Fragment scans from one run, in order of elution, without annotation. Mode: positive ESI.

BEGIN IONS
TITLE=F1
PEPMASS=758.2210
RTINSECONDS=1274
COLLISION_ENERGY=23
299.062 100
429.089 62
503.108 56
355.070 50
281.051 41
415.037 38
359.029 33
202.078 21
221.084 18
341.019 17
239.096 16
149.045 16
225.044 9
295.104 7
758.219 6
299.082 6
355.092 5
167.056 5
410.716 5
155.896 5
182.943 4
83.964 4
END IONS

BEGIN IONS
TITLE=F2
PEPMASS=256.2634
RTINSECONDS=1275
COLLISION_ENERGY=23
256.263 100
END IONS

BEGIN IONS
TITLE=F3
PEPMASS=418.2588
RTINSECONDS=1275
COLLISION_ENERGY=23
418.258 100
264.317 72
53.049 68
106.063 68
138.019 64
90.969 63
END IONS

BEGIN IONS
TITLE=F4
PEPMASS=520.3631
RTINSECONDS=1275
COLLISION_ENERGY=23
90.977 100
65.081 79
120.017 76
190.230 72
403.313 67
131.145 66
256.291 66
119.996 65
107.065 62
END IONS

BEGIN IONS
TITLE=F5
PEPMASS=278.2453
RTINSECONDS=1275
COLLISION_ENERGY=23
278.246 100
228.967 22
75.948 11
54.052 10
94.048 9
END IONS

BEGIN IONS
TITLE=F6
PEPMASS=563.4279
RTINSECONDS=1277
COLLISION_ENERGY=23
563.428 100
228.967 1
END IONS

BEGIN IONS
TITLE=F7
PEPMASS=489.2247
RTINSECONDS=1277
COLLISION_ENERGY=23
489.224 100
433.250 2
377.186 1
228.967 1
END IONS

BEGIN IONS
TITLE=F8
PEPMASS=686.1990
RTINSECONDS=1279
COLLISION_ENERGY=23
431.086 100
429.088 51
430.089 38
355.070 32
357.068 25
221.085 25
686.200 21
356.070 20
361.026 19
239.095 18
360.029 15
341.018 11
359.029 10
299.061 10
343.018 9
565.074 7
222.085 7
201.911 7
584.409 7
75.908 7
225.043 6
136.035 6
END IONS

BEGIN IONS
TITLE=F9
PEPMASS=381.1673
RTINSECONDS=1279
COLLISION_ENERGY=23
381.167 100
202.090 1
END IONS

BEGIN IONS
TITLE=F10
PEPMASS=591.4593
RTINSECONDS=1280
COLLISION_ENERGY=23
591.458 100
END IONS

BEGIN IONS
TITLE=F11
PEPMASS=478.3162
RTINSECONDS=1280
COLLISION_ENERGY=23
353.942 100
378.465 97
135.155 91
172.920 84
86.883 81
160.960 80
244.056 79
END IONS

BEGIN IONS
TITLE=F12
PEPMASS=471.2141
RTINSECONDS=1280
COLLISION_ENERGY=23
471.214 100
219.123 2
405.322 2
237.133 2
52.927 1
114.995 1
206.851 1
333.326 1
END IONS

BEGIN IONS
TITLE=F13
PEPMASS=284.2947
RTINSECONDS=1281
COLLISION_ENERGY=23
284.294 100
END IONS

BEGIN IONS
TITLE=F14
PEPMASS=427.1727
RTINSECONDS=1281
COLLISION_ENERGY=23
427.173 100
155.143 3
202.090 3
228.962 2
81.070 2
90.977 2
187.170 2
107.054 1
85.101 1
END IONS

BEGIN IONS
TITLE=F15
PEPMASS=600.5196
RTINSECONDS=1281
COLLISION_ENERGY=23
96.885 100
133.086 94
415.697 91
93.917 89
78.091 89
99.115 86
END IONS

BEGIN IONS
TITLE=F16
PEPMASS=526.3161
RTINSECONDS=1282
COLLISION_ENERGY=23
441.225 100
107.967 19
327.202 15
442.228 11
467.225 10
361.441 8
101.063 8
155.973 8
133.086 8
173.817 7
130.102 7
END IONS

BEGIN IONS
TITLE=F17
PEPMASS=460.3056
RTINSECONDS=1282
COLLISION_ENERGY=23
202.066 100
460.308 90
439.242 54
187.777 51
286.903 47
162.063 46
82.945 46
111.876 46
82.057 46
226.745 46
450.887 44
END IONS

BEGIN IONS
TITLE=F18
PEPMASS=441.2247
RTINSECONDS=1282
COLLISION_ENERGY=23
441.224 100
441.191 5
441.297 4
END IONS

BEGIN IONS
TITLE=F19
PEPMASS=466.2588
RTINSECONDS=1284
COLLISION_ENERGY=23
381.164 100
202.090 99
245.752 53
457.343 47
375.811 47
414.361 45
223.012 42
319.934 41
END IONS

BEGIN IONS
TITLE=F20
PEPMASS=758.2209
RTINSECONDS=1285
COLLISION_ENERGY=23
299.062 100
429.089 61
503.107 55
415.037 44
281.051 41
355.070 40
359.029 34
221.085 17
239.096 13
295.103 13
149.045 11
167.056 10
225.043 9
758.224 8
341.019 8
212.849 5
489.059 5
585.507 4
369.124 4
END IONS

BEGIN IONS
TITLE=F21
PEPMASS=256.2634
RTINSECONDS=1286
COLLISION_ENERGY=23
256.263 100
256.186 1
END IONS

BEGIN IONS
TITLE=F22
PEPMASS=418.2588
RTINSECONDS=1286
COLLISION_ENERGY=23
228.968 100
297.140 99
282.093 88
56.902 80
END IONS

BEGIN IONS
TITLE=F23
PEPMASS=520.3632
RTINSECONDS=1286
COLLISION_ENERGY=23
228.965 100
90.977 81
203.932 73
502.208 72
73.998 65
417.032 61
432.719 61
71.999 60
350.050 60
203.181 58
79.056 58
313.998 57
358.932 57
END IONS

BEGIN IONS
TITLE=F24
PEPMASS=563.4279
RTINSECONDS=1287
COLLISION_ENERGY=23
563.428 100
228.966 1
END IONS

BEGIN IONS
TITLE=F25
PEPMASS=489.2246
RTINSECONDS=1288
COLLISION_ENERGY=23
489.225 100
202.078 2
433.250 2
377.188 1
228.964 1
END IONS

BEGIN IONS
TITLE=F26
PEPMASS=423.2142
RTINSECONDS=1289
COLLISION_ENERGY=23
423.214 100
202.078 4
363.789 3
381.801 1
228.958 1
111.948 1
183.909 1
58.075 1
END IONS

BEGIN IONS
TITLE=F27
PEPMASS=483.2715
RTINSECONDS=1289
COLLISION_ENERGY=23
399.178 100
107.967 37
202.079 36
467.358 18
133.086 13
327.201 8
199.836 7
228.973 7
186.879 7
341.136 7
63.019 6
202.088 6
END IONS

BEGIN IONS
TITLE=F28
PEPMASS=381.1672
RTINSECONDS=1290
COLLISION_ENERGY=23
381.167 100
202.078 2
END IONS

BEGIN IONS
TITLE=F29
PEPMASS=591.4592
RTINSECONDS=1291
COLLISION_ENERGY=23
591.459 100
397.329 1
END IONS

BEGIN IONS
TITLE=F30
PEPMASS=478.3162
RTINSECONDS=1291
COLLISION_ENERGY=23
89.114 100
217.756 95
181.223 91
149.178 89
152.824 86
148.982 84
END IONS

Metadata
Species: Homo sapiens
MS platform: Thermo Orbitrap Exploris 240
This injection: strain: HFF-hTERT fibroblasts; treatment: mock infection; material: cultured fibroblast cells; time: 24 hours post infection; chromatography: Reversed phase; Phenomenex Kinetex C18 (100 x 2.1mm,2.6um); sample source: Primary human fibroblast cells (HFF)
Dataset: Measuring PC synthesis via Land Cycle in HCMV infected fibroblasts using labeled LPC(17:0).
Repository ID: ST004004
